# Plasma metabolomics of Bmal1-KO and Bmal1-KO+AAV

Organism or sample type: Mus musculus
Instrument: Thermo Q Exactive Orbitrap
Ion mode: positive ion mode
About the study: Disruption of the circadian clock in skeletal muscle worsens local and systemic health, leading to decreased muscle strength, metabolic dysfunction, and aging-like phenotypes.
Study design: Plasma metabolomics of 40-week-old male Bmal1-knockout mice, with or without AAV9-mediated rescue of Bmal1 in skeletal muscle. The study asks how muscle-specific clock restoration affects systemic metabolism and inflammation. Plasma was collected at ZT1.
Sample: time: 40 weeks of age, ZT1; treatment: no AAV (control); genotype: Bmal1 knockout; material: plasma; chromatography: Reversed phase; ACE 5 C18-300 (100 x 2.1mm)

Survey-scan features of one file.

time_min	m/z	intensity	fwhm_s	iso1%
0.28	163.940	9.5e4	29	-
0.28	159.065	9.2e4	32	-
0.29	162.967	2.8e5	29	-
0.29	163.111	2.4e5	33	-
0.29	169.122	1.6e5	35	-
0.29	123.117	1.5e5	35	-
0.29	85.029	1.5e5	33	-
0.29	153.955	1.0e5	15	-
0.29	159.138	1.3e5	30	-
0.36	97.008	1.1e5	22	-
0.39	106.992	9.9e4	23	-
0.41	156.042	6.4e5	31	-
0.49	148.018	1.5e5	28	-
0.49	125.002	1.1e5	23	-
0.49	102.034	1.1e5	1	-
0.60	146.165	4.6e5	6	8
0.62	137.132	1.1e5	33	-
0.62	445.119	9.4e4	32	-
0.62	371.100	2.7e5	33	-
0.62	70.980	1.2e5	1	-
0.63	97.029	2.9e5	8	-
0.63	128.059	1.9e5	3	-
0.63	88.521	1.5e5	4	-
0.63	154.035	1.2e5	3	-
0.63	90.020	1.8e5	4	-
0.63	100.033	4.2e5	4	-
0.63	73.532	3.9e5	2	-
0.63	223.988	2.9e5	4	27
0.63	94.045	2.5e5	3	-
0.63	91.524	1.9e5	3	-
0.63	153.039	1.3e5	3	-
0.63	146.996	1.1e5	4	-
0.64	130.023	5.7e5	3	-
0.64	97.534	2.5e5	3	-
0.64	80.016	1.5e5	3	-
0.64	115.495	9.6e4	2	-
0.64	75.045	8.6e4	10	-
0.64	92.523	5.9e5	3	-
0.64	81.015	4.2e5	3	-
0.64	136.008	3.8e5	3	-
0.64	157.014	3.6e5	3	13
0.64	142.035	2.4e5	4	-
0.64	145.034	2.1e5	3	-
0.64	124.024	1.1e5	3	-
0.64	255.943	8.9e4	3	-
0.64	200.972	5.6e5	3	-
0.64	129.979	4.3e5	3	-
0.64	147.025	2.9e5	4	-
0.64	88.953	1.8e5	3	-
0.64	82.023	1.8e5	2	-
0.64	101.528	1.7e5	4	-
0.64	97.992	1.4e5	2	-
0.64	72.028	9.2e4	2	-
0.64	177.024	9.1e4	4	-
0.64	221.930	8.6e4	3	-
0.65	167.012	7.6e5	3	7
0.65	73.532	4.3e5	1	-
0.65	198.939	4.2e5	3	-
0.65	169.045	3.2e5	4	18
0.65	243.996	3.1e5	3	-
0.65	91.025	2.8e5	3	-
0.65	70.515	2.5e5	3	-
0.65	144.992	2.4e5	3	-
0.65	261.004	2.1e5	3	-
0.65	91.543	2.1e5	3	-
0.65	161.012	1.2e5	3	-
0.65	176.022	1.2e5	4	-
0.65	84.038	1.2e5	3	-
0.65	132.021	1.1e5	2	-
0.65	187.081	9.5e4	3	-
0.65	103.521	9.1e4	4	-
0.65	124.500	1.8e5	3	-
0.65	89.545	1.4e5	3	-
0.65	72.009	1.3e5	3	-
0.65	79.517	1.3e5	3	-
0.65	127.003	1.2e5	3	-
0.65	79.520	7.9e5	3	-
0.65	171.991	6.2e5	3	4
0.65	158.011	4.5e5	3	-
0.65	71.030	3.0e5	3	-
0.65	70.980	1.8e5	2	-
0.65	86.026	1.6e5	3	-
0.65	147.989	1.5e5	3	-
0.65	202.970	1.2e5	3	-
0.65	182.961	1.1e5	4	-
0.65	87.526	1.0e5	2	-
0.65	95.031	1.0e5	2	-
0.65	223.063	9.3e4	32	-
0.66	219.984	5.6e5	3	-
0.66	84.081	5.4e5	33	-
0.66	107.049	5.3e5	33	-
0.66	220.980	5.3e5	3	17
0.66	102.034	5.2e5	3	-
0.66	232.927	5.0e5	3	-
0.66	239.966	4.5e5	3	19
0.66	91.055	3.3e5	34	-
0.66	99.081	3.0e5	34	-
0.66	243.000	2.8e5	3	-
0.66	88.525	2.3e5	4	-
0.66	162.007	1.9e5	4	-
